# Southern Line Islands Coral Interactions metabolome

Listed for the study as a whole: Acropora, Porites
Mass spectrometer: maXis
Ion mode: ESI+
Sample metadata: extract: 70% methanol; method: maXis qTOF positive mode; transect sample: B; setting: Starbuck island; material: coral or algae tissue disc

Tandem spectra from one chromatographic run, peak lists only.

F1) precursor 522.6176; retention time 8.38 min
peak_list <- data.frame(mass = c(506.540, 222.142, 253.139, 193.091, 173.131, 438.789, 462.368, 137.113, 520.263, 437.265),
  int = c(100, 81, 80, 79, 70, 70, 70, 69, 69, 67))

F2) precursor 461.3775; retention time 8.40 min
peak_list <- data.frame(mass = c(459.209, 371.239, 193.077, 459.305, 229.105, 249.184, 363.293, 137.130, 263.161, 305.207),
  int = c(100, 78, 64, 61, 56, 55, 51, 50, 50, 50))

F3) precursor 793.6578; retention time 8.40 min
peak_list <- data.frame(mass = c(221.176, 250.175, 266.171, 408.299, 362.299, 407.764, 348.151, 191.143, 220.166, 622.317),
  int = c(100, 91, 44, 26, 26, 23, 22, 21, 20, 19))

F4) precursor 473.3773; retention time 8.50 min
peak_list <- data.frame(mass = c(207.130, 471.330, 320.167, 471.314, 417.284, 471.497, 125.024, 138.138, 347.164, 415.313),
  int = c(100, 95, 85, 84, 71, 71, 69, 68, 67, 63))

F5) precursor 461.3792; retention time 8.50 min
peak_list <- data.frame(mass = c(264.117, 293.182, 237.115, 403.278, 107.016, 152.096, 335.252, 377.247, 102.067, 134.093),
  int = c(100, 97, 95, 91, 88, 88, 88, 84, 81, 78))

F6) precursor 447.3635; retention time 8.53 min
peak_list <- data.frame(mass = c(445.316, 377.238, 445.269, 333.268, 385.337, 360.276, 245.112, 181.082, 389.261, 402.280),
  int = c(100, 83, 51, 47, 34, 33, 32, 31, 31, 30))

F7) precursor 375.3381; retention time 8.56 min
peak_list <- data.frame(mass = c(371.220, 307.166, 127.075, 319.107, 289.222, 193.080, 230.091, 175.111, 343.193, 197.953),
  int = c(100, 68, 65, 62, 61, 60, 60, 57, 57, 56))

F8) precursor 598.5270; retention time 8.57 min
peak_list <- data.frame(mass = c(209.129, 283.192, 596.290, 339.220, 290.205, 163.144, 145.106, 169.097, 185.138, 127.107),
  int = c(100, 88, 64, 54, 52, 50, 48, 42, 42, 40))

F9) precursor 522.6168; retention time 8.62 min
peak_list <- data.frame(mass = c(197.080, 121.102, 220.915, 233.065, 317.040, 375.317, 109.099, 277.137, 387.327, 226.994),
  int = c(100, 98, 96, 96, 96, 96, 94, 94, 92, 91))

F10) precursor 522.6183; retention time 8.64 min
peak_list <- data.frame(mass = c(479.267, 520.312, 167.832, 165.079, 411.223, 149.130, 191.113, 141.130, 258.858, 151.152),
  int = c(100, 75, 72, 70, 70, 67, 67, 66, 66, 64))

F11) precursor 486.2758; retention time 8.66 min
peak_list <- data.frame(mass = c(347.145, 273.183, 261.215, 454.267, 154.897, 266.118, 300.097, 362.240, 349.149, 279.047),
  int = c(100, 40, 39, 35, 35, 35, 34, 34, 33, 30))

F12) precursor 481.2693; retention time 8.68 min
peak_list <- data.frame(mass = c(479.268, 464.520, 235.011, 152.037, 249.146, 414.366, 187.090, 479.345, 111.084, 123.042),
  int = c(100, 49, 43, 42, 42, 42, 40, 40, 39, 39))
